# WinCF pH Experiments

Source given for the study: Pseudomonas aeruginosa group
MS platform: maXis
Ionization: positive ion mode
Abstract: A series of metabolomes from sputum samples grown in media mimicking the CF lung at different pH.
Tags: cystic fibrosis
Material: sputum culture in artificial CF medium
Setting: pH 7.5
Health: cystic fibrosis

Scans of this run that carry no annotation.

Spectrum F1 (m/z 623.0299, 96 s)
Mass	Relative intensity (%)
623.0279	100
540.0027	74
455.9748	47
477.9782	37
359.0202	32
249.0696	30
190.9769	28
265.0763	28
584.5225	26
175.0322	25

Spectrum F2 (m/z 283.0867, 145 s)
Mass	Relative intensity (%)
136.0615	100
167.1214	14
171.1359	14
201.1010	14
119.0454	13
205.0356	13
125.0931	13
112.1181	12
124.0792	12
221.1484	12

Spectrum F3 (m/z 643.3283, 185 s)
Mass	Relative intensity (%)
229.1554	100
415.1746	33
286.1374	25
209.0915	24
217.0840	20
173.0892	17
144.1186	16
245.0745	15
155.0840	15
370.2058	15

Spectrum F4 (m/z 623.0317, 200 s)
Mass	Relative intensity (%)
540.0041	100
455.9894	84
422.1828	75
129.1049	74
143.1206	64
357.0612	64
136.0720	55
202.1033	55
558.0091	53
558.0852	53

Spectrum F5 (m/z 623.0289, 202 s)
Mass	Relative intensity (%)
623.0281	100
477.9876	57
471.9504	22
540.0077	22
415.9663	21
404.6548	20
476.0032	20
215.1476	19
240.1324	18
466.1474	18

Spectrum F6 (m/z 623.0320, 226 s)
Mass	Relative intensity (%)
623.0240	100
539.2523	44
540.0089	41
477.9939	32
135.0295	30
499.2017	28
227.1181	27
581.2504	27
621.3997	27
399.0766	27

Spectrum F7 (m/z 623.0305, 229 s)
Mass	Relative intensity (%)
540.0051	100
623.0300	94
274.1324	58
104.1066	44
201.1548	39
348.6635	38
131.0835	37
215.1360	37
120.0825	35
155.0790	35

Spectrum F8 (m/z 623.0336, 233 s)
Mass	Relative intensity (%)
540.0023	100
623.0276	85
227.0612	54
350.6559	49
132.1005	49
198.8974	46
238.1438	44
523.7496	43
505.2599	42
181.0997	41

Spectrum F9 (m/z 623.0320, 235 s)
Mass	Relative intensity (%)
540.0126	100
189.1223	98
623.0286	95
415.9709	68
618.6534	68
457.7238	66
376.2508	59
370.1567	53
408.0055	51
269.1671	50

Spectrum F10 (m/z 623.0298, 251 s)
Mass	Relative intensity (%)
623.0338	100
540.0038	30
477.9839	25
263.1092	18
557.9954	18
241.1067	16
456.9915	15
303.1396	14
197.1658	14
413.9781	14

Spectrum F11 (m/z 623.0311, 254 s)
Mass	Relative intensity (%)
623.0275	100
540.0026	65
558.0004	46
223.9953	34
436.1499	33
430.9557	31
255.0881	30
294.2083	30
185.0573	29
168.1483	29

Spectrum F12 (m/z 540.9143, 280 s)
Mass	Relative intensity (%)
352.9470	100
379.0333	95
354.9444	90
210.0665	47
355.9396	40
200.9590	37
353.9525	34
381.0294	33
540.9103	31
522.2676	23

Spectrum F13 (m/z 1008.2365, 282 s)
Mass	Relative intensity (%)
430.2944	100
412.2825	93
448.3048	72
466.3162	61
467.3220	36
449.3100	27
413.2892	25
431.2990	20
337.2483	16
488.2952	14

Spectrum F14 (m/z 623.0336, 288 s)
Mass	Relative intensity (%)
623.0338	100
540.0065	66
455.9939	42
475.9928	35
314.1255	34
617.2394	30
282.2893	28
393.9666	27
453.1925	27
370.8526	25

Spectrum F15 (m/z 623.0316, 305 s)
Mass	Relative intensity (%)
623.0402	100
283.2818	71
540.0049	63
367.1636	54
355.2526	53
373.9708	49
544.7538	47
158.9595	46
356.2649	46
264.2711	44

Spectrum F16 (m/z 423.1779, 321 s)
Mass	Relative intensity (%)
142.9380	100
133.0617	10
194.9919	10
147.1143	9
178.9912	9
295.2079	9
352.1945	9
145.1344	8
101.0587	8
315.2570	8

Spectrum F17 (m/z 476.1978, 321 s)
Mass	Relative intensity (%)
337.2015	100
355.2137	48
320.1980	28
213.9691	27
337.2665	25
231.9815	20
319.1915	18
318.3067	18
353.1811	17
99.0763	15

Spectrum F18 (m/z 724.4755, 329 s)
Mass	Relative intensity (%)
437.1939	100
438.1959	36
437.2662	10
343.1185	7
398.2749	7
283.0346	6
323.2163	6
279.9032	6
340.9826	6
439.1973	6

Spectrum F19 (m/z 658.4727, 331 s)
Mass	Relative intensity (%)
244.2640	100
437.1882	16
226.2621	12
310.2661	11
272.2606	11
242.2920	10
246.2733	10
256.1719	10
274.8908	10
267.1356	10

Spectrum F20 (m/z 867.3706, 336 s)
Mass	Relative intensity (%)
453.1668	100
454.1676	31
455.1696	12
452.2680	3
311.2569	2
437.1899	2

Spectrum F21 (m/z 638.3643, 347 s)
Mass	Relative intensity (%)
337.1024	100
437.1911	32
338.1082	14
324.2563	10
371.1754	10
368.2842	10
222.1545	9
325.2740	9
277.1229	9
309.2332	9

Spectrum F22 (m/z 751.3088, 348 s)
Mass	Relative intensity (%)
437.1936	100
337.1055	37
438.1985	31
338.1060	11
439.2020	8
337.2373	5
373.7976	4
321.3173	4
440.8905	4
276.0219	4

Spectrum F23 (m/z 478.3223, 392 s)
Mass	Relative intensity (%)
478.3200	100
341.3006	31
339.2822	15
343.2180	11
310.3148	11
167.0930	10
251.1443	10
362.2551	10
184.0707	10
142.0262	10

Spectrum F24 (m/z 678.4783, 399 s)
Mass	Relative intensity (%)
133.0852	100
184.0714	76
177.1135	74
247.2044	49
131.0703	43
291.2314	33
221.1375	32
273.2230	27
209.1115	24
135.0894	23

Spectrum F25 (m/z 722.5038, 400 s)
Mass	Relative intensity (%)
291.2304	100
133.0846	89
177.1113	35
184.0715	31
131.0682	27
309.1877	26
247.2043	24
221.1365	23
248.2061	23
209.1200	22

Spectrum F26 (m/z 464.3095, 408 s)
Mass	Relative intensity (%)
464.3042	100
184.0764	42
294.3100	30
127.0326	30
188.0683	23
199.0906	20
384.7610	19
149.0592	18
176.0701	18
312.3358	18

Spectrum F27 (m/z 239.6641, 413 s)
Mass	Relative intensity (%)
218.1345	100
161.0887	39
95.0841	38
157.0981	38
140.0200	37
129.0592	35
124.0904	32
174.0923	32
91.0528	31
165.1012	30

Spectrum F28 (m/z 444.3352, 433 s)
Mass	Relative intensity (%)
444.3354	100
153.1226	79
184.0747	66
425.4693	63
113.0928	62
264.2814	62
110.0944	61
340.2785	61
111.0852	58
302.2134	58

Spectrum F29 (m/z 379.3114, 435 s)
Mass	Relative intensity (%)
379.3101	100
232.0742	24
184.0665	13
105.0367	13
206.0961	11
182.0787	11
133.1078	11
213.0766	10
362.3771	10
125.0000	10

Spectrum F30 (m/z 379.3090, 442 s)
Mass	Relative intensity (%)
379.3095	100
232.0730	40
250.0877	17
177.1215	11
182.0838	11
105.0289	10
125.0844	10
112.0930	10
232.1211	10
132.1074	10

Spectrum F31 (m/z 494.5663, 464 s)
Mass	Relative intensity (%)
494.5696	100
271.1997	21
109.0666	14
346.1747	14
242.1055	14
135.0783	14
184.0668	14
184.1019	14
362.2036	13
240.0777	13

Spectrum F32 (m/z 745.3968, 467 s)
Mass	Relative intensity (%)
184.0727	100
384.1907	45
385.1944	14
605.5526	13
601.5199	9
386.1951	9
606.5507	7
387.2888	7
384.2616	6
164.9265	6

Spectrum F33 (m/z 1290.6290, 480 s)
Mass	Relative intensity (%)
654.3328	100
655.3333	57
637.3026	52
638.3091	19
656.3239	10
816.6969	7
678.3278	6
637.5374	6
977.6454	6
1054.1526	6

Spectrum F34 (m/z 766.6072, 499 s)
Mass	Relative intensity (%)
184.0732	100
221.1759	42
250.1788	35
623.4967	20
362.2991	18
146.9825	17
381.3021	16
236.1617	13
220.1619	13
239.2402	12

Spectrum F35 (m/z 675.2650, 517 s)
Mass	Relative intensity (%)
675.2668	100
329.2435	21
543.1739	18
184.0750	17
407.1413	17
600.2449	16
108.0847	15
363.3085	15
406.0722	14
535.4834	14

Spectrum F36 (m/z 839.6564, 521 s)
Mass	Relative intensity (%)
184.0714	100
837.6567	17
185.0748	16
339.2970	15
839.6553	13
780.5714	12
184.1147	12
579.5305	11
256.2067	11
277.1825	11

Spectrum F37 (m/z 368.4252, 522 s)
Mass	Relative intensity (%)
368.4221	100
151.0753	17
366.3413	15
110.0649	15
95.0832	14
125.1353	13
122.0615	12
184.0731	12
224.1410	12
325.3385	11

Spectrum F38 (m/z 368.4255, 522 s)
Mass	Relative intensity (%)
368.4251	100
184.0757	14
336.2205	13
149.1273	12
304.8070	12
163.0888	11
168.0815	11
197.1466	11
306.1828	11
49.0045	10

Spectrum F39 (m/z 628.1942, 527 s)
Mass	Relative intensity (%)
355.0688	100
223.0638	57
299.0612	43
356.0685	38
285.0094	30
298.0832	26
281.0540	25
369.3136	22
361.0170	21
371.0960	21

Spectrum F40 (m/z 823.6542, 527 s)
Mass	Relative intensity (%)
184.0708	100
185.0760	17
185.1039	11
184.0149	11
823.6500	10
294.2013	9
387.2210	9
764.5765	9
156.0483	8
204.1348	8

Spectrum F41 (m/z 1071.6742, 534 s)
Mass	Relative intensity (%)
451.3741	100
643.2912	68
644.2903	39
448.3634	28
447.3465	26
452.3736	21
453.3881	14
451.4712	11
229.1473	11
400.3118	11

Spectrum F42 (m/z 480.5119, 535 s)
Mass	Relative intensity (%)
480.5121	100
478.4485	8
339.2809	7
256.2654	7
117.0950	6
228.2574	6
218.9250	5
361.6802	5
156.8762	5
355.0201	5

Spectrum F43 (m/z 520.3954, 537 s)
Mass	Relative intensity (%)
254.2466	100
361.1906	32
520.4012	29
255.2427	18
267.1650	14
473.3157	14
121.0642	13
149.0178	13
252.2228	12
500.3028	12

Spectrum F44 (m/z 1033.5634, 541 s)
Mass	Relative intensity (%)
413.2639	100
643.2908	48
414.2686	34
644.3001	26
621.3082	8
412.3714	7
645.3016	7
643.4279	6
622.3043	6
661.2980	6

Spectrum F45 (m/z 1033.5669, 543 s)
Mass	Relative intensity (%)
413.2659	100
412.3856	38
644.2972	38
643.2904	29
621.3077	29
413.3803	27
415.3214	26
127.1122	26
271.2018	22
409.3312	20

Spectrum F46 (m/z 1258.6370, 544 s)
Mass	Relative intensity (%)
621.3070	100
622.3168	36
638.3394	20
204.0866	19
163.0662	17
429.3160	16
643.2992	16
635.4425	14
621.4266	14
628.7160	13

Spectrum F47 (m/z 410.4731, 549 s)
Mass	Relative intensity (%)
410.4677	100
132.1005	12
264.2658	12
184.0720	11
265.2631	8
124.1235	7
153.1297	7
242.2818	7
111.1144	7
176.9099	7

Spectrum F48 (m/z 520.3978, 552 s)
Mass	Relative intensity (%)
254.2460	100
520.3972	43
255.2481	14
322.2053	9
267.1435	6
423.3848	6
267.1678	5
477.3667	5
481.5255	5
165.0595	5

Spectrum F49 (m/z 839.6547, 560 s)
Mass	Relative intensity (%)
184.0722	100
839.6570	33
502.4896	25
104.9930	17
362.3493	17
781.5883	16
510.5601	16
225.1546	16
580.5568	16
283.1288	15

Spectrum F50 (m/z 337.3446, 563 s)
Mass	Relative intensity (%)
149.1368	100
213.1122	88
337.3397	79
97.1037	76
125.1308	70
298.3171	68
107.0829	67
138.1281	63
207.1815	60
130.1180	59

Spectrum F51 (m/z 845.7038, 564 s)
Mass	Relative intensity (%)
184.0722	100
185.0744	16
502.4888	13
508.5788	12
662.6100	10
362.3395	10
480.5073	10
363.3549	10
365.3794	7
366.3794	7

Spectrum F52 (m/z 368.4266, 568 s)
Mass	Relative intensity (%)
368.4244	100
121.1019	18
219.2142	14
268.2713	13
116.1038	13
165.1289	13
301.2607	13
240.2317	12
257.1438	12
366.3616	12

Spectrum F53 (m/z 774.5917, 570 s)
Mass	Relative intensity (%)
184.0727	100
185.0753	17
371.1210	11
481.5167	10
355.0637	8
480.5131	8
293.1791	7
297.0864	7
299.1216	7
299.0528	6

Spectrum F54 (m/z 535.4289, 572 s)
Mass	Relative intensity (%)
282.3154	100
520.5831	81
475.4094	70
286.3108	65
282.2702	57
476.4193	56
533.4089	54
535.4368	50
250.1598	49
270.3193	38

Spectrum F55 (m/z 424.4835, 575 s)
Mass	Relative intensity (%)
424.4843	100
200.2365	12
385.1933	12
191.1829	11
220.0440	11
229.2856	11
289.0516	10
413.9115	10
107.0866	9
160.1369	9

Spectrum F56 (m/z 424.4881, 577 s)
Mass	Relative intensity (%)
424.4881	100
145.8925	14
184.0755	12
255.2474	12
161.1301	11
149.1318	11
211.1174	11
265.9062	11
263.0453	11
256.2806	10

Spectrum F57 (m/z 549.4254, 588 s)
Mass	Relative intensity (%)
282.2825	100
322.1989	37
267.1566	30
284.2682	25
283.2788	22
405.2969	21
307.2980	20
547.4114	20
547.4304	20
499.0737	19

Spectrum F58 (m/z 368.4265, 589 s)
Mass	Relative intensity (%)
368.4255	100
163.1473	18
326.2399	18
111.0831	17
205.1499	17
109.1018	16
161.1326	15
255.0569	15
264.2298	14
199.0043	14

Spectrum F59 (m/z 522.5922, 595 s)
Mass	Relative intensity (%)
522.5850	100
520.5762	32
464.5162	19
264.2609	19
270.2791	18
282.3156	17
394.4155	15
506.5574	14
198.8801	13
418.7620	13

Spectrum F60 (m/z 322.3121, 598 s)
Mass	Relative intensity (%)
322.3082	100
110.0623	11
194.1497	10
136.0897	10
159.1230	9
124.0751	9
233.0826	8
123.0808	8
254.2007	8
76.0619	7
